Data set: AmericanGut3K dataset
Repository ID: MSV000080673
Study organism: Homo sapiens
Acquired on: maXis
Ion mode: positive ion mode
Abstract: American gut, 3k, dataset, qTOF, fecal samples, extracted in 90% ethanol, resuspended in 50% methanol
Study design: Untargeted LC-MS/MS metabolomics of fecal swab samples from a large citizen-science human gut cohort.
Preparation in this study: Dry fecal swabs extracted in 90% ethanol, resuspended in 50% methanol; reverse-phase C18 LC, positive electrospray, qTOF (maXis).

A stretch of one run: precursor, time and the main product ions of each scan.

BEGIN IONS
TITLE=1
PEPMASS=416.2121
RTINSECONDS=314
97.997 39
107.084 64
111.042 42
119.086 999
121.087 43
121.162 24
135.077 135
195.046 27
282.143 36
337.874 27
375.191 43
END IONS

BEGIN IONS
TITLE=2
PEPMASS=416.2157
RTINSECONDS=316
107.086 42
119.086 999
120.087 125
135.057 28
135.080 141
136.082 35
202.908 38
210.100 35
217.123 37
221.144 37
254.060 35
269.804 31
281.148 27
295.191 23
312.964 25
357.131 34
373.150 24
393.999 31
END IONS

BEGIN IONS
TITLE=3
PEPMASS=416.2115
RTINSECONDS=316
97.102 43
119.053 37
119.084 999
120.089 250
129.057 40
135.078 83
147.068 79
149.134 56
153.107 32
168.068 27
199.112 40
216.109 46
216.961 46
220.938 33
250.152 23
279.032 29
281.139 66
317.038 50
327.182 45
339.864 27
341.205 33
357.150 33
358.098 30
358.152 30
386.994 49
389.226 45
390.221 32
406.018 39
END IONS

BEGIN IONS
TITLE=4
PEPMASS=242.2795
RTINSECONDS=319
85.100 999
116.003 385
154.919 456
176.959 280
END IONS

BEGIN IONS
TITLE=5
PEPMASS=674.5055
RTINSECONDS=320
117.090 350
174.992 182
215.095 227
233.173 253
274.966 143
281.039 110
291.211 149
465.344 110
493.164 110
510.386 143
549.062 123
589.218 117
605.076 136
609.046 117
615.865 221
619.007 117
621.431 214
623.023 110
638.198 156
657.439 117
657.494 136
658.447 130
658.486 253
668.993 130
671.441 175
674.510 999
END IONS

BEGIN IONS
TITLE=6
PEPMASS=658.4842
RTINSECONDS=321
97.063 76
101.097 218
116.918 124
117.091 999
118.095 145
175.096 76
175.134 567
176.143 118
191.105 100
233.173 567
234.185 142
257.010 100
265.087 73
291.214 214
309.227 93
342.029 69
349.259 83
364.095 73
407.255 66
407.293 111
408.292 107
442.054 90
557.065 104
570.823 69
571.064 111
574.661 69
601.977 149
655.472 69
END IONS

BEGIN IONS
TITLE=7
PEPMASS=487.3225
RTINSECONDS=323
132.962 107
203.092 65
252.941 97
293.019 91
333.008 97
372.190 101
401.163 52
416.864 62
456.533 78
467.848 62
487.325 999
END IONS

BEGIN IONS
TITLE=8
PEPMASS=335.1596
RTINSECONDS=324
95.089 190
111.114 127
120.095 190
193.162 180
202.132 88
223.923 88
227.199 161
234.945 166
237.182 78
245.096 146
301.053 83
335.158 999
END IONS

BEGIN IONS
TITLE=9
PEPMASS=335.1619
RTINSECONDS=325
107.068 118
127.111 228
151.114 75
181.839 153
183.138 131
193.915 83
198.181 105
227.989 105
262.831 101
275.158 88
277.103 184
281.248 88
290.317 136
295.207 131
308.093 123
329.852 88
333.201 166
335.158 999
END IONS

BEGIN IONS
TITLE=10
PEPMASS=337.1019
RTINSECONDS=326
98.986 75
104.963 50
107.030 60
109.020 52
123.038 55
196.116 50
230.041 57
240.907 47
247.013 67
275.031 52
295.137 65
308.085 50
319.222 47
335.154 288
337.101 999
END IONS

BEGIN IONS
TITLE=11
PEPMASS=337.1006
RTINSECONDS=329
97.992 29
113.962 27
125.022 27
171.132 43
175.013 38
210.026 36
251.161 23
277.219 33
307.248 24
331.215 24
335.159 104
335.208 53
335.311 34
337.104 999
END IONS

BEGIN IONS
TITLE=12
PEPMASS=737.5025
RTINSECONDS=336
75.044 20
80.949 17
268.998 17
273.173 21
291.220 27
332.029 15
336.124 22
336.219 20
357.263 26
358.960 18
369.215 17
382.238 19
406.318 18
470.485 22
472.110 23
511.880 20
546.996 20
581.070 15
589.038 21
642.980 19
647.701 23
657.005 27
679.468 18
722.496 18
733.552 49
733.620 20
735.526 22
737.507 999
END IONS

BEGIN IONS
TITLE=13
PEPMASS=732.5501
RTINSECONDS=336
113.107 233
115.075 333
159.149 258
175.130 216
200.957 150
201.079 183
217.039 158
233.177 208
290.232 275
291.223 158
349.262 166
367.284 133
407.315 383
408.300 216
476.313 258
477.077 283
482.212 241
497.008 366
515.295 175
582.027 183
644.701 425
713.915 150
715.404 258
715.536 375
716.515 208
732.557 999
END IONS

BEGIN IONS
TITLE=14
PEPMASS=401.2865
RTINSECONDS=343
131.929 72
133.973 61
136.919 53
177.974 111
198.864 58
212.890 53
246.920 56
248.936 87
267.142 85
284.140 61
291.932 53
299.159 85
300.164 48
325.990 101
327.259 50
332.017 56
336.993 98
349.952 53
355.967 48
366.992 93
368.000 156
376.994 156
379.969 98
387.011 77
399.248 56
399.279 114
399.312 58
401.291 999
END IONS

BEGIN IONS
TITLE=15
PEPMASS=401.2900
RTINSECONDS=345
115.954 54
133.970 143
151.989 89
186.233 62
189.159 59
227.107 59
241.086 62
257.155 77
283.103 62
295.971 59
296.932 54
299.173 72
312.946 49
313.219 62
316.944 49
325.988 54
327.796 82
345.984 84
346.965 69
357.000 129
368.985 64
374.960 64
377.002 146
386.999 99
393.982 119
399.236 92
399.274 64
401.288 999
END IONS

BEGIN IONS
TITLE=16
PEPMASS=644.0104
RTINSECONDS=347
87.044 59
99.072 54
101.063 65
118.992 67
123.121 65
124.937 43
231.076 54
231.147 74
266.966 70
267.057 63
269.975 78
311.214 109
351.230 65
351.300 54
391.306 35
420.058 41
423.827 54
535.148 43
551.121 35
578.376 35
581.260 63
601.016 54
603.019 39
626.883 43
644.017 999
END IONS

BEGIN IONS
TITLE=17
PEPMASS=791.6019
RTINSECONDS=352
101.062 162
117.088 581
175.129 572
207.119 273
233.177 179
234.182 154
249.896 324
364.998 188
425.309 222
445.236 188
447.285 188
464.119 188
492.933 307
503.313 162
533.870 350
558.858 171
581.877 171
618.006 145
665.708 256
676.997 145
678.237 179
731.089 248
773.553 222
791.602 999
END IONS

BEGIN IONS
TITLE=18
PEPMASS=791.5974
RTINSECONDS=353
117.092 999
164.926 166
173.123 108
175.133 245
233.176 98
273.072 93
296.864 122
313.945 93
316.873 142
323.261 142
351.884 122
424.775 113
441.956 132
475.141 98
541.390 93
614.667 98
617.021 108
688.017 162
716.540 98
731.142 132
737.485 88
749.025 98
771.440 157
773.041 88
774.589 103
775.112 93
779.039 162
791.594 539
END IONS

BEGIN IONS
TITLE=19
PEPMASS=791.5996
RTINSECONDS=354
99.080 193
117.091 493
175.135 493
176.924 180
177.148 120
184.070 140
233.180 353
274.919 153
407.319 147
421.237 173
426.328 140
457.979 140
496.246 160
619.409 220
644.020 186
644.970 153
657.493 147
673.326 140
693.016 127
711.009 113
711.061 153
728.956 133
730.991 120
768.846 107
773.571 400
789.543 140
791.591 999
END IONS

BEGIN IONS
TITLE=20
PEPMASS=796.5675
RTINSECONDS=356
80.948 674
113.095 699
117.088 500
291.005 400
296.847 475
313.099 999
352.865 649
423.416 599
459.254 475
468.781 400
509.050 400
541.100 449
697.405 500
709.923 449
713.005 500
713.628 400
736.991 524
739.026 699
753.008 549
792.607 574
END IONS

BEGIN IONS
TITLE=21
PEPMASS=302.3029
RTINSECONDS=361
97.100 999
109.103 755
150.101 585
159.118 390
230.245 707
282.286 512
283.174 682
END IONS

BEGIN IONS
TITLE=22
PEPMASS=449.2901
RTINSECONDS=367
118.085 112
127.031 53
185.990 78
198.988 72
205.075 72
225.104 75
277.833 53
338.840 97
447.203 78
447.248 69
447.309 75
449.291 999
END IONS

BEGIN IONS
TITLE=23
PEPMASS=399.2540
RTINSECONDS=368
74.933 91
80.951 114
92.941 91
101.096 250
102.099 75
115.960 75
133.971 185
143.001 137
194.105 94
195.954 94
199.071 748
209.952 75
254.925 94
255.130 163
295.100 78
299.159 999
300.167 234
305.981 107
353.966 98
356.995 143
362.247 91
366.999 348
372.997 88
376.957 114
381.276 101
396.097 78
397.319 111
399.250 882
END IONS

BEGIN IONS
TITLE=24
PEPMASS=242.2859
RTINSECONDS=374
81.072 50
85.102 135
132.945 56
242.286 999
END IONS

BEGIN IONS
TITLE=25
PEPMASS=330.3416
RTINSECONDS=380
81.068 937
89.081 718
113.060 749
124.082 749
172.010 593
201.959 531
219.946 968
221.194 749
270.988 937
311.280 812
328.224 999
END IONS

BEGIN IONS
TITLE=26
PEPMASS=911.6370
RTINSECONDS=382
117.097 101
156.984 66
221.169 66
265.124 64
346.167 48
389.251 69
408.870 64
473.017 45
626.042 61
635.658 48
666.847 64
701.387 50
720.834 85
817.961 66
838.961 48
851.967 45
868.771 50
869.523 45
870.996 48
874.082 50
905.049 58
907.688 98
907.785 80
908.159 53
909.428 45
909.614 48
909.662 48
911.632 999
END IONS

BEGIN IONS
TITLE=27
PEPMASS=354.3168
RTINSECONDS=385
75.026 115
77.009 85
97.101 72
99.061 79
100.060 53
107.053 69
117.073 148
121.047 79
129.071 122
147.082 112
189.846 79
227.170 66
229.095 108
245.085 118
261.225 56
266.871 66
297.199 125
310.338 66
311.147 62
313.212 79
314.295 76
326.881 89
331.303 999
332.319 69
354.317 463
END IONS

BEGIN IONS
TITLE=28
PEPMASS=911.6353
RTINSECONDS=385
117.092 75
134.969 116
169.027 81
219.109 66
262.061 138
332.844 72
357.132 78
423.200 94
441.010 103
448.876 75
465.229 60
517.057 88
528.980 91
762.985 56
782.989 78
786.991 81
849.069 56
852.824 53
893.260 63
907.687 85
908.677 150
909.668 85
911.623 999
END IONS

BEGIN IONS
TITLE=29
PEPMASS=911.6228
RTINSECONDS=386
164.919 72
274.895 51
314.966 60
362.745 69
477.105 57
478.915 87
570.532 72
731.344 48
766.981 144
770.437 51
794.459 123
843.271 84
848.525 78
850.086 57
874.437 60
908.076 69
911.633 999
END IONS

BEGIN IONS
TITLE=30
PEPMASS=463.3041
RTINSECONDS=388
89.060 69
100.109 99
115.961 80
177.119 52
243.147 52
269.034 63
275.100 49
275.885 69
291.194 58
301.148 77
377.255 80
436.040 44
447.178 58
463.306 999
END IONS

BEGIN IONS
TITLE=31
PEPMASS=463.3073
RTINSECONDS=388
215.057 68
215.150 87
228.199 68
234.061 45
244.151 68
270.062 48
345.240 62
404.005 62
407.202 48
440.964 62
460.880 68
463.301 999
END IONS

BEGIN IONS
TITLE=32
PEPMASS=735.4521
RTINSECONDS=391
164.104 83
181.032 55
197.126 72
200.114 59
212.970 86
279.030 55
299.068 62
337.204 86
340.151 59
353.186 86
376.815 103
410.209 59
411.459 96
460.425 83
467.823 59
597.034 83
597.078 65
600.074 55
638.940 55
651.305 76
689.410 69
690.437 96
691.463 96
708.485 69
732.427 90
733.481 55
735.451 999
END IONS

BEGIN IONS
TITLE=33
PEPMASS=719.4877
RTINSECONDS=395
203.175 55
215.162 81
295.197 81
297.929 109
361.186 69
377.194 58
415.227 58
421.249 66
423.027 55
556.333 58
644.017 63
658.987 98
668.078 69
670.916 46
674.552 55
676.968 89
681.048 89
687.245 63
693.984 69
698.167 60
717.360 55
717.537 98
719.493 999
END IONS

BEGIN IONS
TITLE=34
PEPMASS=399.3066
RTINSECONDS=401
101.085 96
115.957 96
117.961 99
133.971 96
176.981 55
197.991 82
198.866 86
199.078 130
287.885 96
290.161 75
299.162 229
351.826 96
353.229 75
363.290 65
366.992 103
376.008 116
378.004 185
379.006 68
379.152 58
379.311 82
381.303 62
397.221 99
397.298 198
399.307 999
END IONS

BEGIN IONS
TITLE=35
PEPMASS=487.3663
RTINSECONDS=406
132.979 43
256.260 71
258.859 41
327.224 32
344.237 32
344.922 65
405.283 35
419.051 53
448.223 37
449.211 47
471.361 37
483.028 32
484.406 136
484.476 39
484.970 32
487.363 999
END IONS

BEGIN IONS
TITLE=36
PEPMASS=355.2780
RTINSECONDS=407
77.005 41
97.101 36
107.048 56
121.065 30
131.088 38
149.102 39
165.126 30
177.129 39
185.029 53
185.104 45
219.096 48
281.887 51
285.952 29
299.175 32
313.293 63
331.304 157
332.305 62
332.921 38
353.157 27
355.280 999
END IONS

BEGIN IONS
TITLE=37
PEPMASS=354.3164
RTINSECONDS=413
88.075 70
95.017 57
97.099 55
99.059 110
100.073 85
107.052 140
113.080 249
115.075 50
131.090 132
144.095 55
158.116 87
186.042 52
231.139 55
289.059 65
291.176 127
295.284 60
311.269 65
313.292 155
314.293 112
315.294 60
331.304 999
332.306 127
333.322 100
334.244 50
349.314 177
352.140 62
352.166 72
354.320 785
END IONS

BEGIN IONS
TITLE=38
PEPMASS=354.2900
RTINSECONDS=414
75.027 123
77.008 80
85.047 119
95.014 76
97.048 116
105.035 80
111.061 76
122.065 148
131.083 76
147.082 94
172.087 101
195.114 90
195.144 87
261.184 76
267.251 69
281.342 134
295.153 116
295.285 112
313.292 351
314.301 109
329.290 83
330.777 80
331.305 999
332.311 264
341.296 76
349.307 101
350.315 87
352.260 83
END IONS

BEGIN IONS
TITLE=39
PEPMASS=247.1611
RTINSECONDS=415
83.060 27
107.059 35
107.091 51
124.086 999
125.088 194
165.102 42
185.129 26
188.090 40
190.118 45
207.138 66
212.141 40
221.145 56
245.064 37
END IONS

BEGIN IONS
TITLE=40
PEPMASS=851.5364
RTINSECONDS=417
88.046 52
89.046 58
153.086 63
176.135 94
240.103 69
264.118 77
268.927 61
295.145 61
299.148 66
303.007 63
377.252 69
394.996 77
443.993 50
451.314 50
484.849 55
557.936 63
655.493 69
675.993 55
708.115 99
733.306 44
791.448 44
795.493 77
806.518 85
832.609 55
848.588 149
848.632 44
849.026 52
851.538 999
END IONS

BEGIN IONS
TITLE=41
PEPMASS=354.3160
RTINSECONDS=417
75.025 335
77.006 122
85.049 149
89.058 159
100.062 122
117.072 250
131.086 308
186.094 122
209.086 170
281.298 90
282.277 90
297.086 128
303.274 138
313.288 563
331.245 112
331.299 999
332.304 478
336.160 197
338.318 101
349.299 96
352.098 165
354.313 893
END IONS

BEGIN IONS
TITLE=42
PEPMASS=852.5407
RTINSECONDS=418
163.946 575
176.107 824
215.127 450
217.071 424
433.032 599
459.256 400
473.273 524
573.360 424
624.089 400
790.927 549
791.450 524
805.497 674
805.534 924
806.528 999
807.517 649
827.508 599
841.004 674
842.723 500
END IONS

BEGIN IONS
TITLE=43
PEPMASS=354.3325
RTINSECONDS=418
75.009 176
76.025 204
93.040 148
95.015 338
97.103 211
99.065 127
100.077 155
107.051 113
117.076 302
124.093 155
133.080 218
147.084 352
173.025 169
176.062 134
182.972 155
218.108 162
230.136 169
295.091 183
295.279 310
309.116 204
313.293 443
315.290 225
331.307 999
332.320 310
335.249 134
336.300 169
349.314 155
END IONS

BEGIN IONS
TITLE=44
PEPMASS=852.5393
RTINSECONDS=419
87.041 150
145.088 77
198.096 131
222.158 89
277.190 89
383.235 62
531.152 73
575.005 93
761.533 66
790.997 73
805.538 62
809.023 96
838.958 77
850.291 77
852.536 999
END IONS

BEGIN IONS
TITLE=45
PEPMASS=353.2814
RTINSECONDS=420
75.026 101
77.007 205
78.005 129
90.047 97
95.016 109
97.028 105
97.103 137
99.063 346
115.059 173
117.073 314
130.013 133
133.091 105
148.089 93
196.133 121
200.856 101
232.151 117
253.022 105
255.215 109
272.243 101
280.865 133
294.267 101
313.293 274
330.879 101
331.304 999
332.310 362
349.314 153
351.210 153
353.278 342
END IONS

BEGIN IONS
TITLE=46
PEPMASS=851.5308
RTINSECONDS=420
87.042 201
115.957 57
217.040 99
237.112 96
241.105 89
260.896 61
288.773 61
382.177 80
437.199 144
629.466 61
687.262 57
701.196 83
747.490 83
748.465 77
753.542 115
770.011 86
805.543 172
806.530 64
808.540 83
810.029 83
815.112 70
847.556 86
847.607 128
848.637 70
849.995 77
851.533 999
END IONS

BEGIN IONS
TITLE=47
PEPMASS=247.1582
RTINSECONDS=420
124.088 999
125.093 124
165.114 107
189.111 34
206.148 33
230.027 42
END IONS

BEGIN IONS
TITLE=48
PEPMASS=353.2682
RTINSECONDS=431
75.028 135
77.007 201
79.001 66
79.022 80
83.080 55
93.035 47
95.017 123
101.096 72
103.055 57
112.119 51
117.072 133
131.082 78
135.085 62
147.083 152
177.066 51
245.230 66
251.115 49
255.093 62
268.251 80
285.257 94
313.293 90
331.303 999
331.719 70
332.315 146
332.691 57
351.185 74
351.254 133
353.265 659
END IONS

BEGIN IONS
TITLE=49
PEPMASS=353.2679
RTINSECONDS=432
75.026 120
77.005 52
95.015 116
97.045 57
97.107 95
101.042 95
117.072 104
121.065 61
125.092 59
145.982 48
147.084 82
151.111 61
161.102 66
165.096 84
196.133 84
275.264 48
295.279 104
310.306 136
314.297 77
317.284 64
320.902 50
331.303 999
331.799 68
332.308 182
334.311 59
338.331 123
351.053 54
353.268 665
END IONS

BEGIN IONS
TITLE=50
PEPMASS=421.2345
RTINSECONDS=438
99.118 83
146.988 123
184.886 116
203.044 62
203.178 47
313.047 40
321.146 223
322.145 38
402.209 55
419.096 55
419.298 71
421.237 999
END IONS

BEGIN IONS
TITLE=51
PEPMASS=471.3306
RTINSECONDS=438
87.045 54
107.030 62
166.945 91
259.110 49
284.812 54
341.024 52
350.197 44
401.142 69
447.258 52
469.309 42
471.330 999
END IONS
